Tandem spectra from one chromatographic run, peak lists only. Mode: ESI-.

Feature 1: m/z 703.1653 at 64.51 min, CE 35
ProductMz	I
451.3134	526
615.2136	262
617.0588	456
659.1125	10000
671.3478	201
684.6716	315

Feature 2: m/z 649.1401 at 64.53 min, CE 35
ProductMz	I
393.3271	214
603.4435	422
605.2940	10000
617.2205	253
630.7547	461
631.4217	423

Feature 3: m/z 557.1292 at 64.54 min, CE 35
ProductMz	I
349.1389	211
471.1396	420
513.1971	10000
519.4072	426
539.2936	485

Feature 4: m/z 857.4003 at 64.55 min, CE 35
ProductMz	I
545.1696	2205
601.8680	1851
607.0021	3374
669.5834	4956
721.9943	1802
766.8961	2830
813.3522	10000
836.3083	2778
838.6799	2413
839.5231	6797

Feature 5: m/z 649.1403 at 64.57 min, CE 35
ProductMz	I
373.3346	309
507.5052	334
586.2094	292
587.9791	363
599.3947	430
604.5956	1317
605.3574	10000
630.2595	530
631.2032	623
640.4828	825

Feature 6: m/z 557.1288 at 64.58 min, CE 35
ProductMz	I
471.1880	313
513.1774	10000
515.1052	227
539.3630	231

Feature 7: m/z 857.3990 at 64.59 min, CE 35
ProductMz	I
460.4675	1038
545.4213	1447
612.0554	3274
777.7314	1523
811.0533	1447
813.3636	10000
825.4266	2942
834.9536	1328
838.7877	1135
839.4769	5269

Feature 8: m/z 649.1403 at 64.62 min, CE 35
ProductMz	I
536.1702	208
559.2515	274
605.2075	10000
613.4151	260
617.7018	448
630.3736	796
631.2892	530

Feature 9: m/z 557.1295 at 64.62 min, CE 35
ProductMz	I
163.0881	251
349.1668	276
513.1432	10000
521.0302	224

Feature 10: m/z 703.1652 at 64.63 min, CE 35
ProductMz	I
451.3384	438
615.2439	385
659.1910	10000
684.9201	228

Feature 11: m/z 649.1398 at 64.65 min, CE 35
ProductMz	I
425.6584	300
464.3529	210
487.4774	290
519.3278	260
545.0117	209
590.5298	218
604.1979	365
605.2287	10000
610.7997	239
631.3636	271

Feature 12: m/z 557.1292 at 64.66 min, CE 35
ProductMz	I
349.2524	286
455.2471	214
471.0005	435
513.1555	10000
515.6613	203
539.3174	395

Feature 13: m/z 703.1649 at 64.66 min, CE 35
ProductMz	I
451.3987	457
615.1932	245
617.0945	327
659.1031	10000

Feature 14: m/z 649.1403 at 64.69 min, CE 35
ProductMz	I
587.5084	222
605.2630	10000
631.2391	338

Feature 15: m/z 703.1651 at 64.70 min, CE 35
ProductMz	I
451.3156	475
615.3793	312
617.2051	346
659.2220	10000

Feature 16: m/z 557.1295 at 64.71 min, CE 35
ProductMz	I
349.2945	484
471.0581	296
511.0322	227
513.1882	10000

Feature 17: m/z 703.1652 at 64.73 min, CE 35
ProductMz	I
451.1700	503
615.2516	440
617.1318	241
659.1212	10000

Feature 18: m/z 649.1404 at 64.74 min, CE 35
ProductMz	I
325.2593	252
346.7286	218
600.3159	303
602.9639	403
605.2780	10000
610.0724	422
630.2166	352
631.4485	868

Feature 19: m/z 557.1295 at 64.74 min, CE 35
ProductMz	I
471.2582	246
513.2049	10000
539.4162	207

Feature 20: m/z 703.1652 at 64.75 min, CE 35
ProductMz	I
451.7449	237
616.2176	293
618.0512	405
659.2407	3076
660.2584	10000
685.2637	266

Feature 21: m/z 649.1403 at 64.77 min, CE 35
ProductMz	I
579.0081	250
602.8425	246
605.2527	10000
613.6225	319
631.3986	484

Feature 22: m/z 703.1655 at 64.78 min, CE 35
ProductMz	I
451.3217	387
615.3411	269
617.2471	371
659.1037	10000

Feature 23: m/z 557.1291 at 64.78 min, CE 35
ProductMz	I
471.0521	250
494.0529	266
513.1430	10000

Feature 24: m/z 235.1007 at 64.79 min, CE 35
ProductMz	I
80.0161	1193
122.8772	1135
149.1688	383
160.9935	1047
161.9878	530
165.1212	798
178.1165	443
191.2033	4817
201.2380	974
217.1481	10000

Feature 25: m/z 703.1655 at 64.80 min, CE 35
ProductMz	I
451.1126	507
452.4515	700
618.1051	213
658.4056	320
659.3467	4866
660.1772	10000

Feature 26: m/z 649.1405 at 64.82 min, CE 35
ProductMz	I
397.9512	366
551.2885	228
605.2585	10000
630.4827	485
631.3720	456

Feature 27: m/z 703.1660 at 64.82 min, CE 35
ProductMz	I
451.3631	362
615.3553	328
617.2279	278
659.2036	10000

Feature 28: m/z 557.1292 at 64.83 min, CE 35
ProductMz	I
349.0894	202
471.1147	320
511.1400	300
513.1519	10000

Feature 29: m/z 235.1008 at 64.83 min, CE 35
ProductMz	I
133.9957	527
136.8808	471
146.8576	622
151.1799	1111
184.0977	1152
188.9977	891
190.9774	5986
207.0739	712
214.7904	526
217.0641	10000

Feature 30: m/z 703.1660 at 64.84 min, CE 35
ProductMz	I
452.2870	201
615.7169	223
617.3351	289
618.3282	267
657.9828	338
659.1913	3284
660.2409	10000

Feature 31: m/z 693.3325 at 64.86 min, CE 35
ProductMz	I
397.1652	284
489.5479	387
599.8854	451
633.3780	261
647.1866	10000
648.8588	271
651.5539	212
674.6010	209
675.3369	607

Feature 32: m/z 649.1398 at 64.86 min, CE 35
ProductMz	I
330.9770	247
397.4254	513
398.2249	795
415.6584	541
416.3441	668
443.3224	282
531.7364	416
583.7819	280
605.2443	10000
631.0003	873

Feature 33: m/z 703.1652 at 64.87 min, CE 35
ProductMz	I
451.2886	369
617.1967	463
659.1677	10000

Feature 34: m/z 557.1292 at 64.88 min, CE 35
ProductMz	I
349.2516	376
469.2480	228
471.2400	395
513.1472	10000

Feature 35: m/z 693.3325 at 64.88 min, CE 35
ProductMz	I
364.0930	671
397.2642	417
398.4751	419
469.3902	283
548.1837	567
595.3597	363
647.5275	2096
648.4207	10000
658.0980	352
680.5902	327

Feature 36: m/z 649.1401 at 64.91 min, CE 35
ProductMz	I
248.9892	518
397.3848	3298
398.2047	2695
415.2150	1316
416.2252	845
603.5664	545
605.2603	10000
628.0734	439
630.4039	471
631.3417	646

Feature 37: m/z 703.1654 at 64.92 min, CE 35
ProductMz	I
451.1732	409
617.0812	684
659.1987	10000

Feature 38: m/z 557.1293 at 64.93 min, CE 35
ProductMz	I
471.2285	369
513.1691	10000
539.2625	211

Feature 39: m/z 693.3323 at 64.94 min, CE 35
ProductMz	I
397.1440	486
647.1796	10000

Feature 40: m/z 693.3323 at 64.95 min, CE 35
ProductMz	I
364.3622	250
398.2444	244
447.4859	533
514.0873	452
607.9848	426
647.2109	853
648.1331	10000
650.4082	393
672.2854	211
675.8804	1186

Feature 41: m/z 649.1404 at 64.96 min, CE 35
ProductMz	I
249.2649	544
253.1600	799
397.1664	5068
398.2139	6060
399.2266	1099
415.3273	2751
416.2479	4006
417.1406	1183
433.1094	611
605.2471	10000

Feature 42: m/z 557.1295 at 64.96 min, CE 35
ProductMz	I
513.1799	10000

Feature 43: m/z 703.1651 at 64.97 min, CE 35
ProductMz	I
451.3760	247
617.2184	734
659.1302	10000

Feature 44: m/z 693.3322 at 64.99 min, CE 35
ProductMz	I
397.2370	323
647.1856	10000

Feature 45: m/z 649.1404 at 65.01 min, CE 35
ProductMz	I
253.1378	904
305.2236	692
397.1629	10000
398.2828	7627
399.2596	1294
415.2301	4504
416.2238	4998
417.0529	711
605.3489	4526
630.4627	707

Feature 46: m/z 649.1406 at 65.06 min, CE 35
ProductMz	I
235.0717	578
236.0980	641
253.1741	722
397.1812	8535
398.1779	10000
399.2299	1907
415.2937	4590
416.1892	4700
605.2659	2058
631.2728	620

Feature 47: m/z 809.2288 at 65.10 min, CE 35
ProductMz	I
293.0316	4434
313.1258	3635
504.1220	4753
539.1574	3184
589.3547	5210
650.2299	3096
678.3524	4822
712.8884	3152
790.6141	8110
791.3857	10000

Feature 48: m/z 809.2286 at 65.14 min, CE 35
ProductMz	I
563.5150	3931
599.1909	3857
721.2547	6304
732.4930	4900
733.7446	8354
764.3588	3623
765.1520	10000
773.9766	6279
790.5754	6387
791.4230	5962

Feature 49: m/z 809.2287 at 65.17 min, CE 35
ProductMz	I
597.1370	4177
616.2322	3235
665.2825	2798
707.6009	4958
734.9783	4702
759.5736	3596
763.0852	3179
765.2339	5713
790.5004	7441
791.1613	10000

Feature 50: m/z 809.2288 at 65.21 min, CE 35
ProductMz	I
315.2196	5239
479.2377	6533
595.5679	3704
638.6323	4741
640.3026	5132
733.8361	3701
764.4714	10000
765.3045	6587
772.6636	4175
790.6387	8252

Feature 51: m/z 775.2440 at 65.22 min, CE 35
ProductMz	I
583.1208	2100
587.0490	2441
689.4944	1635
707.4122	1898
712.5765	2041
729.2092	2484
729.8859	10000
731.4138	7476
755.8265	1196
757.4160	1375

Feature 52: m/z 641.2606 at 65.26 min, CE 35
ProductMz	I
565.3557	3950
609.2678	10000

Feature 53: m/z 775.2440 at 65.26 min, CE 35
ProductMz	I
306.1085	1214
445.7183	959
476.1481	1490
583.1157	811
595.3133	863
653.2935	856
655.3972	869
713.4451	2688
729.7181	10000
731.3574	2125

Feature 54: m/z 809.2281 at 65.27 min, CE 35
ProductMz	I
544.9715	4675
643.6177	6353
645.2117	4631
706.4920	8105
722.8375	7275
763.2441	6768
764.5150	6538
765.5743	3926
790.1339	4280
790.9570	10000

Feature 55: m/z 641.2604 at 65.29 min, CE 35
ProductMz	I
565.3798	4016
609.2905	10000

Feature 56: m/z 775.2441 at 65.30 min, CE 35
ProductMz	I
476.3317	1956
564.5567	2081
588.4815	1774
711.3951	2394
728.7018	2316
729.6122	10000
731.2589	8965
731.9122	3228
756.4143	1898
757.3364	5635

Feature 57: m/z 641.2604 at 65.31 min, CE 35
ProductMz	I
565.3206	1099
566.4293	4126
609.4276	3804
610.2866	10000

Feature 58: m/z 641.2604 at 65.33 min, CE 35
ProductMz	I
565.3482	4470
609.2704	10000

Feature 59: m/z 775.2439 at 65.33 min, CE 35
ProductMz	I
446.8285	776
549.4289	1698
666.6308	947
699.7132	974
711.6487	1541
728.7260	3845
729.6592	10000
731.1915	3008
756.2822	859
757.3231	1232

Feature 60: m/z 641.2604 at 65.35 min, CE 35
ProductMz	I
565.3876	1462
566.3269	4675
609.4147	4197
610.2843	10000

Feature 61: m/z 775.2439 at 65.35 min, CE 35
ProductMz	I
455.3978	832
582.1357	970
600.1390	1189
682.6984	905
729.8262	10000
730.6970	2708
731.5458	694
732.3525	2815
757.3788	1447
758.3331	1114

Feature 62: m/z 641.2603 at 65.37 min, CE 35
ProductMz	I
565.3448	3989
609.2599	10000

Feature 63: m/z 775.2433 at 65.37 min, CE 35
ProductMz	I
445.3968	438
584.2147	642
666.5510	503
683.9661	562
712.3942	736
729.7086	10000
731.3596	5391
733.6259	1349
753.0866	1936
757.2952	1304

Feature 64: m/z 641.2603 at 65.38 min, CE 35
ProductMz	I
565.3490	1489
566.4199	4377
609.2715	3489
610.2901	10000

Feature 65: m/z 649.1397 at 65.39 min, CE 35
ProductMz	I
368.9058	345
397.3498	260
416.3557	240
467.0707	200
507.4355	224
603.3583	645
605.2703	10000
613.1155	249
626.0797	345

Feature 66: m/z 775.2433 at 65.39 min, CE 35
ProductMz	I
622.9783	1123
689.8947	1077
692.2126	1038
697.3849	649
729.6429	10000
730.6994	5366
731.8085	851
756.5937	707
757.9503	2341
773.4759	794

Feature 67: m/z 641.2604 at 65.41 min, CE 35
ProductMz	I
565.3453	4539
609.2453	10000

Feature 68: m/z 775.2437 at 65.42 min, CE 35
ProductMz	I
463.3699	1448
577.5767	1138
597.4726	1343
728.5453	1553
729.7050	10000
731.2144	3828
743.4914	1407
757.0977	1741
757.7896	1392
760.9590	2072

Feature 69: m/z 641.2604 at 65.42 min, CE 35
ProductMz	I
565.3461	1167
566.4096	4458
609.3160	2856
610.2712	10000

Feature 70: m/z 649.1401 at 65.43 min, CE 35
ProductMz	I
331.3461	287
556.6476	262
587.5245	216
589.2927	251
605.3163	10000
630.2676	289
631.3857	483

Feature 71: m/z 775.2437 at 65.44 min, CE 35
ProductMz	I
455.0460	1003
511.6863	898
574.2172	1359
640.1085	1614
729.6772	10000
730.8112	4329
732.3415	1523
740.2879	1177
757.3475	1525
758.4138	833

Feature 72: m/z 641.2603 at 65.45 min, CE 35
ProductMz	I
565.3286	4307
609.2643	10000

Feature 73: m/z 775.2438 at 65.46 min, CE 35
ProductMz	I
450.4795	1495
581.2488	2502
589.6234	1693
653.7874	2166
715.3721	1600
724.2842	1525
729.6917	10000
731.0418	1757
756.6111	2078
757.6240	3269

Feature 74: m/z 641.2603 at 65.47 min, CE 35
ProductMz	I
565.3430	880
566.3427	4104
609.2385	1727
610.3472	10000

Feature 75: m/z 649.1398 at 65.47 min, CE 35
ProductMz	I
398.0804	209
601.4289	226
605.2200	10000
631.0934	532

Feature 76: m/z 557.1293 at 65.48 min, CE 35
ProductMz	I
471.1357	221
478.4268	437
479.4258	415
495.4432	221
513.2513	10000

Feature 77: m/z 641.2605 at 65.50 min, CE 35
ProductMz	I
565.4281	3799
609.2462	10000

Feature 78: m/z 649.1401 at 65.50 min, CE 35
ProductMz	I
319.3130	313
398.3159	392
415.3246	211
485.4629	280
487.4287	205
561.9102	316
587.4966	205
605.3275	10000
613.4543	216
631.1489	775

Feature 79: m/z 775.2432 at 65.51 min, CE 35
ProductMz	I
420.9748	2072
563.1462	1947
613.4192	2515
641.5394	1625
677.3654	4275
688.3453	2031
729.4391	10000
731.2759	7300
756.6164	1649
757.4926	7642

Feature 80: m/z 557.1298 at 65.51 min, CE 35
ProductMz	I
349.2101	241
469.3228	201
513.1882	10000
539.2819	279

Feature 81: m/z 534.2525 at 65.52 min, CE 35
ProductMz	I
447.3492	424
456.3718	10000
490.4649	555
500.3127	3914

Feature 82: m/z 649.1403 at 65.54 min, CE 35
ProductMz	I
484.2702	202
586.1772	220
602.7740	242
603.8788	263
605.2372	10000
613.3111	385
617.3906	282
631.1792	532
640.3188	218

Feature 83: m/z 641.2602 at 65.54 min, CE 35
ProductMz	I
565.3712	4358
597.4415	244
609.3237	10000

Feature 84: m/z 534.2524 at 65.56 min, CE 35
ProductMz	I
447.3076	527
456.4244	10000
490.4124	488
500.3117	4141

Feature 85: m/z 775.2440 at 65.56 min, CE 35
ProductMz	I
612.2487	2021
616.9201	2766
684.5538	2183
696.3086	2251
712.7855	2003
715.7188	2908
719.1406	2020
729.6094	7432
730.9778	10000
757.2208	6973

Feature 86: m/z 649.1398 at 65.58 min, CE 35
ProductMz	I
475.3181	204
565.1619	278
599.2239	248
603.1873	236
605.3322	10000
631.3627	548

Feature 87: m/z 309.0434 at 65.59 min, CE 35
ProductMz	I
229.1465	10000
291.1929	396

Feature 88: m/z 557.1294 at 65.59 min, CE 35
ProductMz	I
469.1745	209
471.2097	286
478.3870	402
513.2084	10000
539.3267	218

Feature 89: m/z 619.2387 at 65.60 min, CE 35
ProductMz	I
408.9888	5703
410.2299	3875
473.3400	4614
556.5966	3645
572.4802	3325
574.2629	3508
575.2281	6646
599.4257	3816
600.4266	10000
601.3527	7529

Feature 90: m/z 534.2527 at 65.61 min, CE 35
ProductMz	I
447.3049	427
456.3670	10000
490.2689	475
500.3865	3169

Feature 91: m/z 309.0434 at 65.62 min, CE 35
ProductMz	I
229.0808	10000
291.3230	294

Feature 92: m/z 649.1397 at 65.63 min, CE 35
ProductMz	I
526.1827	297
549.6468	229
605.2522	10000
612.9001	310
630.9335	235
633.8502	227

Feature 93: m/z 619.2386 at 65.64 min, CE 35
ProductMz	I
352.4355	1245
409.1224	2131
450.3368	1310
471.4475	1637
473.3315	5083
535.2921	2314
575.2558	2603
587.2601	1998
600.3973	10000
601.3314	8535

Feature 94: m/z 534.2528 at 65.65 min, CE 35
ProductMz	I
447.3298	365
456.3638	10000
490.3409	676
500.4346	4058

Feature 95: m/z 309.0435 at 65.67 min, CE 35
ProductMz	I
229.0863	10000
291.2846	234

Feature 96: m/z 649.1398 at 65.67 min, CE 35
ProductMz	I
397.2226	220
605.2736	10000
612.8188	403
617.3475	424

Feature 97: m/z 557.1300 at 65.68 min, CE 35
ProductMz	I
422.9096	221
471.2158	388
511.3357	299
513.1822	10000
522.3438	240
539.4925	252

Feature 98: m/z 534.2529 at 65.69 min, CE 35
ProductMz	I
447.4380	320
456.4449	10000
490.4268	551
500.2979	3865

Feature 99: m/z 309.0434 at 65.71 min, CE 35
ProductMz	I
229.0943	10000

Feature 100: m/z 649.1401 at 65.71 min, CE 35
ProductMz	I
316.9829	218
415.2300	463
586.4382	575
605.2164	10000
631.3987	1392

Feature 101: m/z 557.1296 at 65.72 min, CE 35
ProductMz	I
349.1976	259
471.2096	284
513.1102	10000

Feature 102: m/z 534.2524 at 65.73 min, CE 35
ProductMz	I
447.2094	567
456.3477	10000
490.5682	366
498.1398	558
500.3802	4387

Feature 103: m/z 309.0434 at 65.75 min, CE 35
ProductMz	I
229.0904	10000
291.3280	271

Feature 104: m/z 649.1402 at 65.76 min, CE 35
ProductMz	I
485.3563	576
563.2593	532
602.4783	487
605.3606	10000
606.3404	239
616.4733	276
617.2325	271
626.7319	389
630.9315	572
631.5560	262

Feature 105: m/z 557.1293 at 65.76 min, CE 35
ProductMz	I
349.1356	205
471.4651	254
513.1839	10000

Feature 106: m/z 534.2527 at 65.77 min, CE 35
ProductMz	I
447.2982	446
456.4369	10000
490.3292	907
496.1264	262
498.0248	337
500.4102	4512
516.4420	368

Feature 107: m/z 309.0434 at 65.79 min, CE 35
ProductMz	I
229.0756	10000
291.2673	390

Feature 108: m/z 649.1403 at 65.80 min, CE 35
ProductMz	I
475.6714	223
587.3907	313
594.3558	277
603.4487	257
605.2474	10000
630.4257	272

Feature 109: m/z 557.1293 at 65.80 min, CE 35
ProductMz	I
471.2462	445
513.2316	10000

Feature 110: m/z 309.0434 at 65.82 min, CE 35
ProductMz	I
171.1891	576
229.1554	9409
230.0943	10000
239.1949	723
251.2314	231
273.2190	310
291.2574	2107
292.3362	532

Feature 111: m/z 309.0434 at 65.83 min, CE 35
ProductMz	I
229.0789	10000
291.3021	483

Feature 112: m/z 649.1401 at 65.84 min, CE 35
ProductMz	I
573.1428	209
584.4995	295
602.3321	214
602.9578	213
605.2483	10000
605.9102	277
616.3815	316
631.4841	687
639.6487	298

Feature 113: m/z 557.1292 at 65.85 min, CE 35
ProductMz	I
471.2026	341
513.2331	10000
538.6284	230
539.4492	429

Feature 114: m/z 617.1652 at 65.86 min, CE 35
ProductMz	I
409.2564	10000
453.1357	5381
469.4294	465
470.4853	654
471.1038	2778
472.1187	1007
554.2484	461
573.1912	8726
584.3911	323
599.4376	1506

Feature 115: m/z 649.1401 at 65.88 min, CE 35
ProductMz	I
513.4689	256
603.1419	250
605.3173	10000
631.1744	1077

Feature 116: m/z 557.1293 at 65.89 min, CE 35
ProductMz	I
349.2181	288
469.0552	239
471.2682	387
513.1742	10000

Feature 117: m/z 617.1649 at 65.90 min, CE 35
ProductMz	I
289.1995	397
409.2371	10000
427.3907	406
453.1087	6069
470.9832	3118
473.2739	409
570.4728	406
572.2682	637
573.3627	8184
599.3668	911

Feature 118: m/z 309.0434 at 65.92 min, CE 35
ProductMz	I
171.0250	389
229.1017	10000
239.2507	676
273.2605	409
291.2897	1666

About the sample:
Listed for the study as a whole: Petroselinum crispum, blank sample
Acquired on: LTQ-FT (Thermo Fisher Scientific)
Sample: tissue: shoot; treatment: cultivation shelf grown; cultivar: Paramount
Project: LC-MS analysis of parsley
Accession: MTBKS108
